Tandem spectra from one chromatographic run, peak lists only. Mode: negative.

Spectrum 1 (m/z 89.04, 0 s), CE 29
60.92	1
74.87	1
88.72	100

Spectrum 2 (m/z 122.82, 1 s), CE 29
58.93	4
77.88	2
93.15	3
102.65	2
103.62	4
104.89	4
122.82	100

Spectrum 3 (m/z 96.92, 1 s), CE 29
52.62	3
96.73	100

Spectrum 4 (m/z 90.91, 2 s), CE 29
88.80	1
90.76	100

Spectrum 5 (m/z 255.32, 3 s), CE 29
180.89	6
183.18	6
193.22	4
194.20	3
194.90	5
197.23	4
211.00	44
211.89	8
227.04	7
230.76	12
234.32	5
237.10	98
238.06	8
255.42	100

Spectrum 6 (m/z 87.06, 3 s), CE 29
86.19	10
86.82	100

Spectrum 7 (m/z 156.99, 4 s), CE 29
96.87	1
110.97	1
112.78	3
128.98	1
138.88	3
156.89	100

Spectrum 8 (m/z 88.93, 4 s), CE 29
71.04	1
88.76	100

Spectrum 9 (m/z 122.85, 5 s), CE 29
58.79	14
78.85	3
93.84	6
94.91	2
101.89	2
103.89	24
104.84	9
107.78	5
122.85	100

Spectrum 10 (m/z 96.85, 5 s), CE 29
52.73	4
96.70	100

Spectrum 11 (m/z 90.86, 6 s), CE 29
88.77	2
90.70	100

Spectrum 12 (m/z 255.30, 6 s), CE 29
88.71	4
108.99	2
138.98	4
156.82	2
165.05	2
171.08	3
195.13	5
209.06	4
210.93	18
219.29	11
224.99	2
228.10	11
230.79	15
234.34	17
237.02	24
238.24	8
240.94	4
242.44	6
243.14	2
255.10	100

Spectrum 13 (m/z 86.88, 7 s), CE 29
85.87	7
86.74	100

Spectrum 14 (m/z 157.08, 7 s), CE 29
84.98	1
96.88	1
110.85	1
112.80	3
137.96	1
138.89	5
156.91	100

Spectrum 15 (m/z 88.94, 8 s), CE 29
58.90	1
88.76	100

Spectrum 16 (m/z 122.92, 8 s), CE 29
59.95	4
61.74	3
77.91	11
84.90	5
92.95	3
104.87	12
105.71	4
122.86	100

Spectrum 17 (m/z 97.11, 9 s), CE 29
52.77	100

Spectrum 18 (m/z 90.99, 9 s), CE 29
89.83	14
90.86	100

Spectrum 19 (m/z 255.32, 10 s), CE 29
95.80	4
167.25	4
192.34	4
193.31	14
207.77	6
209.15	5
211.01	22
212.22	10
213.12	13
223.13	11
227.11	4
228.06	16
230.99	15
232.57	17
235.01	16
236.94	82
237.79	3
239.14	5
240.83	3
241.88	7
255.36	100

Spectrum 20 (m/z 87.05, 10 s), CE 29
86.70	100

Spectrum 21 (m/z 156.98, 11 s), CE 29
110.68	1
112.89	5
139.00	3
156.95	100

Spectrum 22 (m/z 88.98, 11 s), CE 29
87.90	7
88.75	100

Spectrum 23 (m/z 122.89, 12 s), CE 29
58.79	6
59.49	11
77.87	14
91.87	2
92.90	3
93.94	2
94.91	3
104.87	9
105.92	2
107.96	4
122.82	100

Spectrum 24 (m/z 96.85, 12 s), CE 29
52.64	4
96.66	100

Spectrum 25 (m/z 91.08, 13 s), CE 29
58.98	1
88.75	1
90.83	100

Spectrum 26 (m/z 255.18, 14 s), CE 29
112.71	3
125.87	3
154.69	2
166.84	2
181.25	2
182.90	2
193.03	3
209.06	8
210.13	3
211.07	16
223.91	4
226.14	3
226.95	6
233.23	14
236.21	27
237.29	57
238.27	2
241.41	4
255.24	100

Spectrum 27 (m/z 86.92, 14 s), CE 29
85.91	9
86.77	100

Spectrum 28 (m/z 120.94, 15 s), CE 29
60.79	2
73.78	2
91.88	3
92.94	12
100.88	1
102.77	7
120.77	100

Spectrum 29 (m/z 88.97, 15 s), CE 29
87.83	6
88.79	100

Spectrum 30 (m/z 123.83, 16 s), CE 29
61.75	100
79.12	26
79.88	69
90.83	3
91.69	3
104.86	12
123.81	53

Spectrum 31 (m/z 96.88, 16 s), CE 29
52.68	3
96.85	100

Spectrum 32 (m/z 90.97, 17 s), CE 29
72.95	1
88.87	2
90.79	100

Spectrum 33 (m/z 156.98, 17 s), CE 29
111.13	1
112.88	7
128.96	1
138.84	4
156.93	100

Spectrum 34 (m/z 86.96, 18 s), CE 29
85.92	6
86.77	100

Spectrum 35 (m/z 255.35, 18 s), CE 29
92.82	6
127.24	2
154.12	3
172.01	7
180.17	7
192.92	3
195.16	2
209.95	4
211.14	9
213.16	5
215.94	5
227.00	16
229.10	4
230.80	2
235.96	2
237.00	50
238.07	9
239.07	6
241.67	3
255.29	100

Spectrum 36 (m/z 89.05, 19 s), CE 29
87.86	4
88.72	100

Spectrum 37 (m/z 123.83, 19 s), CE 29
61.63	100
79.61	86
104.95	9
105.86	3
123.84	42

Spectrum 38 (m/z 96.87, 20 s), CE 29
52.71	4
96.72	100

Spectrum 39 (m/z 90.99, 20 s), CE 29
88.95	1
90.67	100

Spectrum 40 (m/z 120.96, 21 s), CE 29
58.82	1
60.80	3
73.00	1
91.94	2
92.85	11
102.86	6
120.74	100

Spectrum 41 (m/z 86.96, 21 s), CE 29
85.77	8
86.72	100

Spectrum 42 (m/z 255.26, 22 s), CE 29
84.60	2
100.00	5
130.96	5
171.05	2
192.07	4
193.14	5
197.15	2
209.93	4
211.21	19
220.96	2
226.24	5
227.56	16
234.51	3
236.75	54
237.77	9
238.87	8
240.64	12
246.89	5
251.33	5
255.11	100

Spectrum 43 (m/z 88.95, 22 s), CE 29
87.79	6
88.80	100

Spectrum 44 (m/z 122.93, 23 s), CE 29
59.82	3
61.96	2
76.91	2
77.76	3
81.99	1
93.75	5
103.71	4
104.93	12
105.67	3
122.88	100

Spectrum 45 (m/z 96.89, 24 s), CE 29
52.61	3
96.79	100

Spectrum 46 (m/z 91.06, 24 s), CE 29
89.01	2
90.77	100

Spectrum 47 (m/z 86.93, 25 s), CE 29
86.66	100

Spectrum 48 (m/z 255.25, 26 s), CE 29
126.00	3
140.76	8
142.89	4
153.24	4
169.94	12
183.12	3
195.11	5
210.31	8
211.16	16
211.93	6
212.97	7
220.92	3
225.02	6
226.21	3
234.20	3
237.07	80
238.31	12
239.18	4
240.02	7
241.00	15
242.87	4
245.19	15
255.53	100

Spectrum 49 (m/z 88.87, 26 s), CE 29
88.06	14
88.84	100

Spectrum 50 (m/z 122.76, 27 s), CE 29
59.84	4
77.09	1
77.85	4
93.90	1
94.91	1
103.00	3
103.83	6
104.87	3
107.87	3
122.80	100

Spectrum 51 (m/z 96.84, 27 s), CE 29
52.69	5
96.86	100

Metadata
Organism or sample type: Nicotiana tabacum
Preparation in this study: Lyophilized leaf (6 mg) extracted in methanol with recovery standards on a MicroLab STAR system; split for LC and GC. LC-MS on Thermo LTQ in positive and negative ion modes.
Strain: White Burley
Method: LC-MS negative ion mode, Thermo LTQ
Material: leaf
Study: M-CMV infected Nicotiana tabacum
